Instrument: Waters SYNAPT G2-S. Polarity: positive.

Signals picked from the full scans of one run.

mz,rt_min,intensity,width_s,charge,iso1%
185.042,0.77,2.1e3,12,-,-
129.103,0.77,1.7e3,17,-,-
129.067,0.77,1.1e3,20,-,-
142.939,0.85,2.0e3,13,-,-
124.051,0.85,1.4e3,16,-,-
289.088,0.85,8.8e2,25,-,-
196.964,0.85,3.0e2,36,-,-
132.988,0.91,1.9e3,20,-,-
136.932,0.91,1.8e3,56,-,-
149.046,0.91,1.6e3,20,-,-
124.076,0.91,1.4e3,24,-,-
341.047,0.91,1.4e3,20,-,-
201.074,0.91,1.4e3,15,-,-
156.065,0.91,1.4e3,33,-,-
327.068,0.91,1.2e3,12,-,-
356.950,0.91,1.1e3,16,-,-
241.081,0.91,1.0e3,23,-,-
150.019,0.91,9.8e2,15,-,-
319.090,0.91,9.3e2,15,-,-
245.150,0.99,2.1e3,20,-,-
364.063,0.99,2.0e3,15,-,-
250.039,0.99,1.8e3,23,-,-
302.084,0.99,1.3e3,16,-,-
187.109,0.99,1.2e3,28,-,-
254.113,0.99,1.1e3,15,-,-
558.240,0.99,1.0e3,20,-,-
228.085,0.99,8.9e2,28,-,-
145.062,0.99,8.8e2,24,-,-
204.032,0.99,8.7e2,15,-,-
404.998,0.99,6.7e2,24,-,-
197.006,1.05,2.0e3,15,-,-
418.132,1.05,1.2e3,23,-,-
245.096,1.05,1.2e3,20,-,-
284.074,1.05,1.1e3,12,-,-
142.064,1.05,1.0e3,15,-,-
196.061,1.05,6.2e2,25,-,-
157.014,1.11,2.0e3,15,-,-
224.067,1.11,1.9e3,15,-,-
180.102,1.11,1.7e3,15,-,-
154.062,1.11,1.5e3,15,-,-
227.140,1.11,1.3e3,16,-,-
306.154,1.11,1.1e3,15,-,-
224.053,1.11,9.5e2,23,-,-
156.985,1.11,8.7e2,23,-,-
275.125,1.11,8.3e2,12,-,-
308.086,1.11,7.7e2,20,-,-
124.992,1.11,6.6e2,28,-,-
128.046,1.11,5.8e2,28,-,-
256.118,1.11,4.8e2,20,-,-
283.165,1.11,4.5e2,20,-,-
341.028,1.11,4.1e2,24,-,-
213.099,1.11,4.0e2,25,-,-
116.071,1.18,2.1e3,28,-,-
288.119,1.18,2.0e3,16,-,-
442.106,1.18,1.6e3,13,-,-
169.098,1.18,1.4e3,12,-,-
229.097,1.18,1.3e3,20,-,-
350.124,1.18,1.3e3,16,-,-
249.056,1.18,1.2e3,25,-,-
332.111,1.18,1.1e3,16,-,-
331.129,1.18,1.1e3,16,-,-
354.128,1.18,1.0e3,20,-,-
148.062,1.18,5.0e2,28,-,-
153.912,1.18,3.1e2,40,-,-
217.118,1.24,2.1e3,20,-,-
365.173,1.24,1.5e3,20,-,-
171.113,1.24,1.3e3,48,-,-
168.030,1.24,1.2e3,16,-,-
158.081,1.24,1.1e3,48,-,-
242.064,1.24,1.0e3,20,-,-
163.086,1.24,5.5e2,16,-,-
193.930,1.24,4.3e2,43,-,-
164.108,1.24,3.9e2,20,-,-
300.108,1.32,1.7e3,12,-,-
229.032,1.32,1.3e3,24,-,-
314.085,1.32,1.2e3,16,-,-
260.058,1.32,9.1e2,16,-,-
191.031,1.32,4.8e2,16,-,-
110.061,1.38,2.1e3,16,-,-
150.056,1.38,2.1e3,16,-,-
143.082,1.38,2.0e3,24,-,-
108.045,1.38,1.7e3,16,-,-
185.092,1.38,1.0e3,28,-,-
369.059,1.38,6.9e2,16,-,-
172.039,1.38,6.5e2,12,-,-
144.992,1.38,4.8e2,36,-,-
140.047,1.38,4.3e2,28,-,-
313.083,1.38,2.9e2,16,-,-
218.081,1.46,2.1e3,15,-,-
186.056,1.46,1.3e3,25,-,-
261.099,1.46,1.0e3,23,-,-
250.959,1.46,9.0e2,16,-,-
159.957,1.46,7.1e2,15,-,-
234.085,1.46,5.6e2,16,-,-
438.109,1.46,5.2e2,15,-,-
126.972,1.46,3.4e2,24,-,-
167.033,1.51,1.6e3,41,-,-
140.083,1.51,1.4e3,12,-,-
195.913,1.51,8.9e2,40,-,-
182.997,1.51,7.0e2,15,-,-
